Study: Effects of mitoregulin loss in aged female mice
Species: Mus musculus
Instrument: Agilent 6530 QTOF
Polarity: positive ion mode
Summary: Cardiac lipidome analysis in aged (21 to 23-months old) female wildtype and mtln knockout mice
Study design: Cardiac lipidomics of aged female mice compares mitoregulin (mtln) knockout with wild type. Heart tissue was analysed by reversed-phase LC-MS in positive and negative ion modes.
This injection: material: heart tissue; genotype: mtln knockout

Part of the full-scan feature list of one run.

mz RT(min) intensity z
852.803 14.35 7.9e5 -
946.890 14.35 5.6e5 1
824.779 14.35 4.8e5 -
826.783 14.35 7.2e4 -
1683.547 14.35 4.5e4 1
876.813 14.36 1.2e7 1
878.041 14.36 4.5e5 1
879.188 14.36 5.8e4 -
902.829 14.39 1.4e7 1
906.845 14.39 1.4e5 -
905.215 14.39 6.7e4 -
998.905 14.46 9.3e4 1
948.884 14.48 8.4e4 -
1012.920 14.48 5.1e4 1
952.830 14.49 2.3e5 1
978.845 14.49 1.0e5 1
955.868 14.52 1.9e5 -
860.820 14.52 7.5e4 1
916.850 14.53 7.7e5 1
980.881 14.53 1.3e5 1
886.834 14.53 3.5e4 1
944.881 14.53 3.5e4 1
900.814 14.55 9.5e4 1
942.863 14.55 7.5e4 1
874.798 14.55 5.9e4 1
1006.896 14.56 5.0e4 1
936.866 14.57 8.7e4 -
852.810 14.59 3.8e5 1
922.886 14.59 6.8e4 1
883.783 14.59 3.4e4 1
935.869 14.59 3.3e4 -
904.843 14.61 5.7e6 1
878.827 14.61 2.8e6 1
930.859 14.61 1.5e6 1
948.905 14.61 4.4e5 1
962.919 14.61 2.6e5 1
974.922 14.62 7.7e5 1
988.937 14.62 4.5e5 1
1000.937 14.63 1.7e5 1
1014.951 14.63 1.0e5 1
956.874 14.64 3.1e5 1
909.803 14.64 7.5e4 -
860.815 14.65 3.2e4 -
918.855 14.69 2.7e5 1
862.821 14.69 1.5e5 1
892.839 14.69 1.4e5 1
836.805 14.69 9.0e4 -
888.835 14.69 4.9e4 1
944.863 14.70 1.2e5 1
946.888 14.70 7.1e4 -
970.879 14.70 6.4e4 1
901.804 14.70 4.2e4 -
898.786 14.70 3.3e4 -
1002.958 14.74 1.1e5 1
1028.974 14.74 8.4e4 1
964.898 14.74 7.7e4 -
990.948 14.75 1.4e5 1
976.939 14.75 1.4e5 1
880.843 14.75 1.2e5 1
938.854 14.75 3.9e4 1
950.917 14.75 3.2e4 1
932.875 14.76 6.6e5 1
933.877 14.76 4.2e5 1
984.909 14.76 2.0e5 1
1002.949 14.76 1.4e5 1
1016.969 14.76 1.3e5 1
1028.965 14.76 9.1e4 1
1042.986 14.76 7.6e4 1
906.864 14.77 4.5e5 1
958.896 14.77 3.9e5 1
966.898 14.77 3.7e4 1
1054.986 14.77 3.3e4 1
317.146 14.80 4.8e4 -
303.130 14.80 4.0e4 1
947.894 14.81 4.5e4 -
864.846 14.81 3.9e4 1
972.906 14.82 7.0e4 1
916.878 14.82 3.8e4 1
890.861 14.82 3.7e4 1
960.905 14.85 1.6e5 1
1030.979 14.85 4.1e4 1
1056.997 14.85 3.8e4 1
986.921 14.87 1.6e5 1
1044.994 14.87 3.7e4 1
1071.012 14.87 3.4e4 1
1127.067 14.89 5.7e4 1
918.889 14.91 4.4e4 1
944.900 14.91 3.7e4 -
988.937 14.95 5.4e4 -
1263.198 15.09 9.6e5 1
303.130 15.09 3.7e4 1
1331.264 15.19 2.7e5 1
102.128 17.59 2.8e6 1
116.144 17.59 8.1e5 1
130.159 17.59 9.2e4 1
